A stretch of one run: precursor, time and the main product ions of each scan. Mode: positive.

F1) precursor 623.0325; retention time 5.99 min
287.9497 | 485; 289.9435 | 908; 290.9210 | 453; 291.9392 | 535; 309.9510 | 510; 311.9481 | 442; 331.9508 | 1158; 351.9578 | 647; 352.9431 | 428; 353.9562 | 782; 373.9653 | 447; 393.9718 | 2555; 413.9726 | 1547; 415.9724 | 1569; 455.9866 | 2256; 457.9829 | 741; 475.9949 | 1931; 477.9911 | 3856; 540.0073 | 9999; 541.0067 | 1281; 558.0153 | 3661; 623.0306 | 9256

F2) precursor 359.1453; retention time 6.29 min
100.9928 | 65; 149.0243 | 1196; 150.0279 | 154; 155.0700 | 65; 167.0387 | 95; 171.0087 | 59; 200.0276 | 64; 215.0113 | 64; 245.0732 | 146; 247.0203 | 64; 256.0155 | 69; 271.0767 | 84; 295.1154 | 61; 297.0743 | 61; 299.0694 | 70; 301.1418 | 114; 303.0821 | 1650; 304.0504 | 73; 304.0862 | 306; 320.0762 | 69; 357.1618 | 72; 359.1438 | 9999

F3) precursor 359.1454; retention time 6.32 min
121.0514 | 132; 149.0249 | 1593; 150.0285 | 292; 155.0660 | 139; 243.1370 | 134; 245.0844 | 183; 247.0132 | 225; 271.0800 | 174; 301.1429 | 602; 303.0460 | 638; 303.0847 | 2429; 304.0845 | 346; 305.0827 | 235; 316.1417 | 134; 359.1453 | 9999

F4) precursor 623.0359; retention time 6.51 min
289.9448 | 551; 290.9171 | 511; 291.9344 | 775; 329.9495 | 461; 331.9530 | 1656; 349.9610 | 445; 351.9541 | 831; 353.9557 | 583; 393.9692 | 2271; 411.9784 | 521; 413.9752 | 1752; 415.9711 | 1596; 455.9864 | 1921; 457.9846 | 556; 475.9937 | 2235; 477.9897 | 3959; 478.9837 | 454; 539.8987 | 485; 540.0071 | 9999; 541.0075 | 1169; 558.0158 | 3450; 623.0315 | 7558

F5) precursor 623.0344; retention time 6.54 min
269.9337 | 683; 287.9479 | 617; 289.9419 | 727; 291.9392 | 538; 331.9531 | 1611; 333.9462 | 537; 351.9595 | 1001; 353.9565 | 618; 373.9680 | 765; 393.9725 | 2695; 413.9774 | 1618; 415.9732 | 1674; 455.9879 | 2273; 457.9822 | 754; 475.9962 | 2528; 477.9894 | 4429; 478.9946 | 571; 540.0071 | 9999; 541.0074 | 1134; 558.0149 | 4463; 559.0227 | 565; 623.0309 | 9413

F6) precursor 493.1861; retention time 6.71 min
95.0835 | 591; 104.1006 | 493; 133.1026 | 447; 149.0231 | 1302; 184.0443 | 465; 184.0755 | 4848; 193.0502 | 9999; 194.0521 | 2186; 230.1439 | 471; 242.1103 | 471; 249.1140 | 2478; 250.0816 | 476; 250.1087 | 923; 258.1620 | 1256; 259.1334 | 528; 277.1425 | 557; 289.1061 | 889; 437.1088 | 511; 462.3372 | 516; 491.2280 | 528; 491.3229 | 1222; 493.1813 | 1481

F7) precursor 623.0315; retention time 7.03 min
125.9933 | 610; 245.9394 | 551; 269.9343 | 596; 289.9472 | 934; 329.9551 | 518; 331.9509 | 1242; 333.9589 | 548; 351.9595 | 1222; 353.9583 | 606; 373.9654 | 675; 393.9710 | 2864; 413.9759 | 1679; 415.9713 | 1784; 455.9904 | 1812; 457.9868 | 758; 475.9914 | 2332; 477.9922 | 3771; 478.9821 | 711; 540.0057 | 9999; 541.0069 | 1317; 558.0168 | 3591; 623.0322 | 8875

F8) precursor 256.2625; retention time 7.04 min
97.0707 | 528; 102.0916 | 701; 109.0976 | 562; 116.1041 | 486; 128.1138 | 521; 130.1306 | 757; 133.1057 | 528; 135.1214 | 521; 149.1335 | 486; 156.1386 | 486; 170.1766 | 528; 196.1168 | 903; 212.1454 | 500; 256.2606 | 9999

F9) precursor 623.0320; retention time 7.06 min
204.9769 | 601; 269.9362 | 731; 287.9485 | 523; 289.9427 | 528; 290.9285 | 704; 292.9274 | 536; 331.9527 | 1387; 351.9590 | 920; 373.9681 | 565; 393.9701 | 2679; 395.9691 | 591; 413.9779 | 1258; 415.9718 | 1222; 455.9803 | 1888; 457.9839 | 613; 475.9966 | 2569; 477.9889 | 3754; 478.9713 | 484; 540.0054 | 9999; 541.0120 | 923; 558.0173 | 3236; 623.0347 | 7333

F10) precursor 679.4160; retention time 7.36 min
165.0630 | 405; 184.0745 | 1274; 195.1113 | 441; 253.1860 | 411; 259.1175 | 417; 349.1109 | 441; 367.1839 | 507; 391.2668 | 513; 411.2812 | 435; 621.9964 | 815; 677.3487 | 465; 677.4074 | 495; 679.4188 | 9999

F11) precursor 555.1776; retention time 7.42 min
123.1218 | 513; 158.9606 | 766; 184.0721 | 1172; 223.1311 | 529; 375.1968 | 552; 404.0257 | 697; 404.1644 | 9999; 405.1616 | 2629; 406.1729 | 1363; 555.1724 | 6430

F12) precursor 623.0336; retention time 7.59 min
168.0058 | 642; 269.9365 | 679; 287.9509 | 629; 289.9411 | 963; 331.9532 | 1414; 351.9599 | 907; 353.9586 | 599; 373.9650 | 666; 393.9684 | 2145; 395.9590 | 864; 413.9773 | 1916; 415.9743 | 1526; 455.9880 | 2244; 457.9843 | 601; 475.9853 | 2529; 477.9816 | 3158; 478.9870 | 759; 540.0038 | 9999; 541.0042 | 1612; 558.0156 | 4479; 559.0192 | 666; 623.0292 | 9314

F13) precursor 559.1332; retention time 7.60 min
145.0834 | 512; 211.0997 | 525; 287.1580 | 586; 301.0658 | 458; 327.2231 | 532; 328.2356 | 465; 357.0683 | 471; 521.3251 | 532; 559.1299 | 9999

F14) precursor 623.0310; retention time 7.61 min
125.9931 | 632; 269.9406 | 612; 287.9477 | 826; 289.9447 | 850; 290.9250 | 586; 291.9365 | 678; 331.9531 | 1134; 333.9472 | 631; 351.9610 | 981; 352.9478 | 575; 373.9702 | 556; 393.9618 | 1785; 413.9756 | 1613; 415.9710 | 1379; 455.9901 | 2089; 475.9919 | 2425; 477.9886 | 3671; 478.9898 | 827; 540.0060 | 9999; 541.0066 | 1327; 558.0167 | 3774; 623.0311 | 8755

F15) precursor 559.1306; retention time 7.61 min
225.0371 | 1096; 226.0401 | 392; 226.9553 | 446; 404.0915 | 367; 421.2587 | 337; 557.2698 | 342; 559.1282 | 9999

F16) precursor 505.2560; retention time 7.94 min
119.0880 | 280; 149.0236 | 1561; 150.0353 | 202; 167.0356 | 251; 245.0772 | 307; 303.0834 | 9999; 304.0504 | 226; 304.0861 | 1216; 305.0893 | 245; 505.2628 | 884

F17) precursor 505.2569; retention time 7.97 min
149.0247 | 1350; 245.0755 | 699; 302.9919 | 307; 303.0826 | 9999; 304.0803 | 2198; 305.0917 | 554; 406.3001 | 285; 464.3036 | 430; 465.3098 | 592; 503.3471 | 307; 505.2585 | 869

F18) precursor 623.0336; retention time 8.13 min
274.9344 | 636; 289.9402 | 852; 291.9418 | 471; 329.9588 | 776; 331.9551 | 1658; 351.9600 | 953; 373.9662 | 699; 393.9732 | 3107; 413.9773 | 1758; 415.9717 | 1132; 416.9589 | 593; 455.9841 | 2228; 457.9800 | 876; 475.9953 | 2240; 477.9892 | 4033; 478.9935 | 577; 539.9171 | 1241; 540.0050 | 9999; 541.0109 | 852; 558.0179 | 3537; 559.0187 | 547; 623.0322 | 8320

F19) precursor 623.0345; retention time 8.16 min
269.9408 | 438; 287.9454 | 708; 289.9395 | 804; 309.9376 | 504; 331.9537 | 1329; 332.9428 | 423; 349.9636 | 440; 351.9612 | 693; 353.9310 | 431; 373.9581 | 517; 393.9722 | 2681; 413.9719 | 1430; 415.9700 | 1400; 455.9914 | 2117; 457.9743 | 662; 475.9897 | 2181; 477.9062 | 455; 477.9892 | 3305; 540.0068 | 9999; 541.0147 | 996; 558.0184 | 3004; 623.0307 | 7977

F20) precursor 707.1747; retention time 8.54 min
160.0430 | 438; 185.8985 | 812; 200.9573 | 616; 203.1245 | 392; 299.0574 | 639; 351.2108 | 460; 357.0504 | 420; 361.0245 | 392; 461.0655 | 420; 492.2500 | 438; 535.0918 | 443; 705.4592 | 622; 707.1677 | 9999

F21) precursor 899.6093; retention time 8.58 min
96.8602 | 397; 146.9804 | 510; 219.1425 | 1304; 219.1744 | 9999; 220.1796 | 1293; 226.9175 | 575; 226.9624 | 486; 257.2278 | 456; 287.1525 | 433; 681.4445 | 557; 899.6099 | 3188

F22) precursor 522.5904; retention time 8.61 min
125.0042 | 5314; 151.0752 | 3525; 184.0577 | 5207; 184.0793 | 8889; 184.8859 | 9999; 270.3077 | 5733

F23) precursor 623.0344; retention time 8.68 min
289.9442 | 1271; 309.9491 | 531; 331.9554 | 1641; 333.9537 | 562; 351.9607 | 978; 373.9723 | 533; 391.9752 | 499; 393.9730 | 2550; 395.9681 | 567; 413.9803 | 1413; 415.9694 | 1734; 455.9895 | 2199; 457.9787 | 1080; 475.9953 | 1879; 477.9007 | 616; 477.9872 | 3787; 478.9890 | 875; 540.0078 | 9999; 540.9984 | 1137; 557.9352 | 496; 558.0139 | 3285; 623.0309 | 7608

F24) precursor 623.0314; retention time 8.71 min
269.9373 | 754; 287.9434 | 549; 289.9467 | 590; 290.9302 | 656; 291.9405 | 565; 331.9571 | 1813; 351.9635 | 849; 352.9481 | 699; 353.9599 | 654; 354.9408 | 779; 393.9694 | 2540; 411.9855 | 520; 413.9801 | 1508; 415.9706 | 1179; 455.9798 | 1305; 457.9948 | 1004; 475.9891 | 2508; 477.9912 | 4453; 540.0072 | 9999; 541.0008 | 976; 558.0169 | 3497; 623.0352 | 6551

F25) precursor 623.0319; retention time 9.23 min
200.9593 | 855; 247.9369 | 716; 248.9840 | 957; 289.9379 | 1606; 290.0047 | 649; 290.9261 | 684; 329.9588 | 1112; 331.9527 | 1989; 351.9607 | 1135; 393.9664 | 3465; 394.9702 | 933; 395.9676 | 799; 413.9697 | 1531; 415.9741 | 906; 455.9872 | 2599; 457.9803 | 1285; 475.9934 | 1986; 477.9861 | 4164; 540.0070 | 9999; 541.0044 | 1092; 558.0149 | 3067; 623.0336 | 8129

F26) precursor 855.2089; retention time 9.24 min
216.9180 | 798; 226.9498 | 522; 244.9764 | 397; 274.8812 | 355; 297.0884 | 423; 301.0588 | 454; 355.0575 | 527; 360.0220 | 704; 371.0986 | 710; 431.0284 | 423; 594.9932 | 423; 855.2027 | 9999

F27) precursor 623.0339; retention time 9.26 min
125.9907 | 881; 204.9743 | 659; 226.9469 | 1555; 267.9493 | 754; 289.9516 | 920; 291.9420 | 990; 309.9514 | 1194; 331.9532 | 1754; 354.9360 | 829; 393.9685 | 2152; 413.9769 | 1601; 415.9416 | 730; 415.9760 | 711; 455.9880 | 2195; 475.9913 | 2478; 477.9435 | 1109; 477.9903 | 4816; 478.9922 | 645; 540.0027 | 9999; 541.0100 | 1143; 558.0140 | 2370; 623.0327 | 7770

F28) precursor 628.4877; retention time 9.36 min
158.9669 | 867; 161.1275 | 373; 200.0053 | 368; 200.9534 | 873; 201.0516 | 389; 226.9491 | 1067; 242.8437 | 473; 285.0032 | 426; 333.9810 | 352; 560.4943 | 9999; 561.4017 | 604; 561.5072 | 4790; 562.4958 | 1193; 598.5203 | 399

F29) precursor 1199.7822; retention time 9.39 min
239.0997 | 652; 355.0687 | 372; 369.0831 | 280; 675.3375 | 314; 732.3507 | 385; 788.4022 | 309; 1197.7361 | 577; 1197.7935 | 347; 1199.7766 | 9999

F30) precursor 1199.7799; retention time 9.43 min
299.0325 | 365; 355.0713 | 434; 356.0617 | 411; 362.8900 | 319; 503.0974 | 314; 520.8467 | 508; 899.5032 | 351; 1197.7440 | 582; 1197.7991 | 351; 1199.7744 | 9999

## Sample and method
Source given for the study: animalia
Mass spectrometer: maXis
Preparation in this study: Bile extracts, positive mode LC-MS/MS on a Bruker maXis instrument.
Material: bile
Method: positive mode LC-MS/MS, maXis
Data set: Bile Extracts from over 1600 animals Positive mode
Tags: Bile Acids, Animals, Bile Salts
